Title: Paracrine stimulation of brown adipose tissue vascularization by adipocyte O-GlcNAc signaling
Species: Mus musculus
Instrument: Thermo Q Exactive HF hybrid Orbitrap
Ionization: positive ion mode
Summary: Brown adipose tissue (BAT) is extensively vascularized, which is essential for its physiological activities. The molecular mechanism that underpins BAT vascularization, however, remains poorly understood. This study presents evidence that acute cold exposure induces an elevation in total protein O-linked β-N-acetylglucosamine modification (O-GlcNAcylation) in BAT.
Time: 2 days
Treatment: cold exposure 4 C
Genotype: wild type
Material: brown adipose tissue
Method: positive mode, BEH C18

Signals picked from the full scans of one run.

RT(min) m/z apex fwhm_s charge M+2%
0.64 206.0554 5.1e6 2 - -
0.64 231.0645 5.1e6 2 - -
0.64 273.0183 4.8e6 3 - -
0.64 280.0918 4.0e6 3 1 -
0.64 201.0541 2.5e6 2 - -
0.64 137.0711 2.2e6 2 - -
0.64 165.9759 2.1e6 2 - -
0.64 133.5613 1.4e6 2 - -
0.64 165.9737 1.1e6 2 - -
0.64 142.0476 1.0e6 2 - -
0.64 173.0428 9.6e5 4 - -
0.64 345.0779 9.2e5 3 - -
0.64 144.0479 9.1e5 3 - -
0.64 254.0189 8.9e5 2 - -
0.64 138.5996 8.8e5 2 - -
0.64 389.1318 8.6e5 3 - -
0.64 238.0451 8.3e5 3 - -
0.64 288.9923 8.3e5 3 - -
0.64 127.0202 7.4e5 3 - -
0.64 290.1455 7.4e5 2 - -
0.64 204.0980 6.7e5 4 - -
0.64 271.1035 6.1e5 2 - -
0.64 87.0554 5.1e5 3 - -
0.64 416.0034 5.0e5 2 - -
0.64 214.0589 5.0e5 3 - -
0.64 347.0436 3.4e5 2 - -
0.65 323.2173 4.1e6 2 - -
0.65 773.0763 3.7e6 2 1 -
0.65 216.0632 3.3e6 3 - -
0.65 539.0226 3.2e6 3 - -
0.65 414.0069 3.0e6 3 - -
0.65 88.0393 2.7e6 2 - -
0.65 160.0971 2.2e6 3 - -
0.65 626.0802 2.1e6 2 - -
0.65 272.0890 2.0e6 3 - -
0.65 376.0509 1.9e6 3 - -
0.65 76.0757 1.8e6 3 - -
0.65 101.0710 1.4e6 2 - -
0.65 465.0989 1.4e6 2 - -
0.65 648.0626 1.2e6 2 - -
